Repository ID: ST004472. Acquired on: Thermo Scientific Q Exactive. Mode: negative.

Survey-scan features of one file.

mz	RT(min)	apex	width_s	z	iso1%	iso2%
116.035	7.82	1.4e5	40	-	-	-
838.005	7.83	5.4e5	37	-	-	-
659.331	7.83	2.0e5	10	-	-	-
874.671	7.83	1.4e5	23	-	-	-
691.338	7.83	1.2e5	4	-	-	-
144.030	7.83	2.8e5	34	-	-	-
569.993	7.83	1.6e5	13	-	-	-
144.066	7.83	1.4e5	13	-	-	-
100.040	7.83	1.1e5	36	-	-	-
328.982	7.84	1.1e5	29	-	-	-
607.658	7.85	1.2e5	19	-	-	-
263.113	7.86	3.2e5	9	-	-	-
145.050	7.87	1.2e5	18	-	-	-
137.024	7.87	2.5e5	9	-	-	-
93.034	7.90	3.1e5	9	-	-	-
79.957	7.90	1.8e5	17	-	-	-
172.957	7.90	1.3e5	5	-	-	-
74.024	7.90	1.1e5	1	-	-	-
231.992	7.91	4.8e5	8	1	9	-
198.954	7.91	2.8e5	7	-	-	-
152.002	7.92	5.1e5	8	1	8	-
305.066	7.92	3.7e5	24	-	-	-
258.921	7.92	1.9e5	6	-	-	-
312.908	7.92	1.4e5	5	-	-	-
194.045	7.92	5.0e5	16	-	-	-
256.039	7.92	3.6e5	7	-	-	-
330.918	7.92	2.9e5	5	1	28	47
88.004	7.92	1.8e5	33	-	-	-
250.981	7.92	1.1e5	9	-	-	-
282.007	7.93	1.1e5	7	-	-	-
208.934	7.93	9.2e5	5	-	-	-
210.931	7.93	3.6e5	5	-	-	-
128.892	7.93	3.3e5	7	1	12	104
96.922	7.93	2.2e5	50	-	-	-
266.089	7.93	1.9e5	8	-	-	-
115.003	7.93	1.6e5	23	-	-	-
108.902	7.93	1.2e5	50	-	-	-
252.941	7.93	1.1e5	7	-	-	-
118.051	7.93	1.1e5	57	-	-	-
220.971	7.94	1.5e5	9	-	-	-
158.846	7.94	1.3e5	3	-	-	-
99.008	7.94	1.3e5	7	-	-	-
132.886	7.94	1.3e5	8	-	-	-
164.839	7.94	1.2e5	2	-	-	-
190.037	7.94	8.8e5	14	-	-	-
168.066	7.94	6.1e5	9	1	9	-
129.055	7.94	2.9e5	74	-	-	-
234.048	7.94	2.2e5	9	-	-	-
137.986	7.94	2.0e5	7	-	-	-
140.986	7.95	6.8e5	7	-	-	-
96.969	7.95	2.4e5	25	-	-	-
183.060	7.95	2.1e5	17	-	-	-
325.107	7.95	2.0e5	6	-	-	-
433.007	7.95	1.4e5	8	-	-	-
255.822	7.95	1.2e5	4	-	-	-
204.043	7.95	1.1e5	8	-	-	-
319.139	7.96	8.4e5	11	1	17	-
155.911	7.96	6.4e5	11	1	12	-
150.056	7.96	2.9e5	16	-	-	-
272.034	7.96	2.7e5	10	-	-	-
159.905	7.96	1.1e5	11	-	-	-
102.019	7.96	1.1e5	18	-	-	-
114.031	7.97	2.6e5	19	-	-	-
94.965	7.97	1.7e5	11	-	-	-
136.051	7.97	1.5e5	16	-	-	-
283.264	7.97	4.9e5	198	-	-	-
116.972	7.97	4.2e5	49	-	-	-
90.019	7.97	1.7e5	29	-	-	-
309.043	7.98	3.4e5	5	1	9	35
329.085	7.98	3.1e5	8	-	-	-
195.010	7.98	2.0e5	13	-	-	-
191.082	7.98	8.1e5	6	1	10	-
273.066	7.98	5.2e5	7	-	-	-
411.107	7.98	4.1e5	11	1	28	34
276.977	7.98	2.9e5	10	-	-	-
193.013	7.99	6.2e5	12	-	-	-
115.040	7.99	4.8e5	53	-	-	-
85.029	7.99	2.6e5	19	-	-	-
261.088	7.99	2.1e5	7	1	19	-
355.116	7.99	1.7e5	9	-	-	-
97.004	7.99	1.1e5	18	-	-	-
128.999	7.99	3.2e5	21	-	-	-
130.996	7.99	2.1e5	20	-	-	-
141.980	7.99	1.6e5	11	-	-	-
223.028	8.00	2.1e5	29	-	-	-
130.957	8.00	1.8e5	23	-	-	-
74.024	8.00	1.7e5	33	-	-	-
235.072	8.01	7.9e5	7	1	13	-
157.908	8.01	5.0e5	11	1	14	-
225.026	8.01	2.2e5	26	-	-	-
118.041	8.01	1.9e5	20	-	-	-
180.077	8.01	1.1e5	17	-	-	-
255.233	8.01	8.1e5	196	-	-	-
227.067	8.01	3.0e5	11	-	-	-
297.031	8.01	2.9e5	9	-	-	-
214.072	8.01	2.7e5	8	-	-	-
205.049	8.01	2.7e5	16	-	-	-
148.040	8.01	2.7e5	17	-	-	-
191.019	8.01	2.6e5	14	-	-	-
366.141	8.01	1.8e5	5	-	-	-
